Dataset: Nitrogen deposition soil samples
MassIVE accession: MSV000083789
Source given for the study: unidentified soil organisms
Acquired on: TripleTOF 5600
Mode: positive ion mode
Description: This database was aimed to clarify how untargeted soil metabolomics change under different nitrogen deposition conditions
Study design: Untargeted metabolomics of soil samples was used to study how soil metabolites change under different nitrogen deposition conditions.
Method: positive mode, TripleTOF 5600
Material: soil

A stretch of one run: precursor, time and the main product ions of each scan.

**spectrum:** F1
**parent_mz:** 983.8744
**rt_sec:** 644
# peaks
381.3922 -- 0.03
384.3234 -- 0.11
401.3521 -- 0.22
645.6092 -- 0.08
645.6379 -- 0.05
664.5685 -- 0.03
665.5983 -- 0.93
666.6050 -- 0.02
681.6361 -- 0.03
683.5994 -- 0.10
726.6261 -- 0.03
947.8452 -- 0.04
947.8708 -- 0.07
965.8463 -- 0.18
965.8818 -- 0.19
983.8684 -- 1.00

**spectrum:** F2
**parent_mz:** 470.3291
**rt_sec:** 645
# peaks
80.0517 -- 1.00
89.0569 -- 0.50
89.0646 -- 0.22
204.0779 -- 0.51
453.3285 -- 0.51
470.3334 -- 0.26

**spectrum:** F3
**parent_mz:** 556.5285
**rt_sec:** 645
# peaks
57.0777 -- 0.03
69.0694 -- 0.02
121.1020 -- 0.04
189.1564 -- 0.07
252.2653 -- 0.17
252.2892 -- 0.02
253.2750 -- 0.02
270.2736 -- 0.36
286.2717 -- 0.02
520.4872 -- 0.15
538.5159 -- 1.00
538.5372 -- 0.36
538.5659 -- 0.09
539.4136 -- 0.13
556.5209 -- 0.57

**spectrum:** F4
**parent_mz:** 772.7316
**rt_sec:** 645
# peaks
88.1153 -- 0.10
126.0516 -- 0.07
247.2455 -- 0.05
272.2570 -- 0.07
358.2951 -- 0.03
386.3368 -- 0.62
400.3581 -- 0.12
412.3611 -- 0.09
429.3901 -- 0.27
536.4736 -- 0.29
536.5047 -- 0.41
536.5323 -- 0.03
665.5621 -- 0.11
665.6022 -- 0.04
695.6012 -- 0.12
695.6486 -- 1.00
696.6306 -- 0.04
710.5902 -- 0.04
713.6545 -- 0.12
736.5654 -- 0.12

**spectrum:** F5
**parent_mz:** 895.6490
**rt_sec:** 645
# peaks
114.9546 -- 0.02
116.9673 -- 0.06
134.9777 -- 0.03
195.0350 -- 0.97
196.0383 -- 0.03
369.2808 -- 0.03
386.3285 -- 0.03
401.3428 -- 0.04
401.3547 -- 0.02
639.5955 -- 0.08
665.5645 -- 0.02
665.5958 -- 0.44
683.5867 -- 0.10
683.6331 -- 0.08
701.6276 -- 0.57
701.6534 -- 0.08
750.5267 -- 0.04
750.5519 -- 0.06
752.5441 -- 0.04
895.6501 -- 1.00

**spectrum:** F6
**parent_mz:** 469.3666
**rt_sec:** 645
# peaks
89.0611 -- 0.02
176.0828 -- 0.05
203.0682 -- 0.26
204.0790 -- 0.02
231.0990 -- 0.02
451.4376 -- 0.01
469.3658 -- 1.00

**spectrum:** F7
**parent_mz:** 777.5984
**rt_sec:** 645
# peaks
80.0507 -- 0.03
666.5951 -- 0.12
668.5848 -- 0.17
703.6591 -- 0.08
738.5245 -- 0.26
738.5419 -- 0.39
738.5749 -- 0.28
738.6085 -- 0.39
759.5974 -- 0.13
777.5948 -- 1.00

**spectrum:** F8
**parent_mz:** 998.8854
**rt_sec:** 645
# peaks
384.3310 -- 0.12
401.3579 -- 0.24
663.5595 -- 0.20
665.5974 -- 0.93
665.6335 -- 0.09
681.5888 -- 0.02
683.5963 -- 0.07
683.6138 -- 0.08
962.7088 -- 0.08
963.8410 -- 0.08
963.8712 -- 0.12
981.8423 -- 1.00
981.8783 -- 0.31

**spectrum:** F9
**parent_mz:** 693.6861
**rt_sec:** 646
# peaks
100.1147 -- 0.08
366.3710 -- 0.03
383.4006 -- 0.25
392.3710 -- 0.03
409.4122 -- 0.24
608.5162 -- 0.03
675.6682 -- 1.00
675.7151 -- 0.07
676.6694 -- 0.02
693.6824 -- 0.47

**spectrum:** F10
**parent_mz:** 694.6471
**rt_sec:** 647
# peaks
80.0533 -- 0.03
83.0867 -- 0.02
100.1144 -- 0.02
109.0640 -- 0.02
367.3753 -- 0.03
383.3971 -- 0.14
384.3942 -- 0.16
390.2307 -- 0.03
393.3493 -- 0.04
393.3844 -- 0.05
409.4158 -- 0.08
410.4029 -- 0.09
410.4310 -- 0.08
413.3348 -- 0.02
413.3760 -- 0.65
413.4059 -- 0.02
423.3044 -- 0.08
423.3331 -- 0.02
579.3611 -- 0.09
623.6171 -- 0.05
627.4358 -- 0.02
649.6546 -- 0.18
676.6105 -- 0.08
676.6833 -- 1.00
676.7339 -- 0.03
677.5477 -- 0.03

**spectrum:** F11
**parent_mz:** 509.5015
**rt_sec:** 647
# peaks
83.0821 -- 0.06
107.0460 -- 0.07
133.0711 -- 0.03
145.0627 -- 0.11
163.0725 -- 0.14
230.2455 -- 1.00
509.5075 -- 0.43

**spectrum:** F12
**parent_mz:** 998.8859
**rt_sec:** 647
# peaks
384.3263 -- 0.29
401.3483 -- 0.14
429.0745 -- 0.16
663.5761 -- 0.24
665.5778 -- 0.28
665.6071 -- 0.58
665.6479 -- 0.05
681.5791 -- 0.32
963.8320 -- 0.37
981.8209 -- 0.16
981.8580 -- 1.00
981.9022 -- 0.06
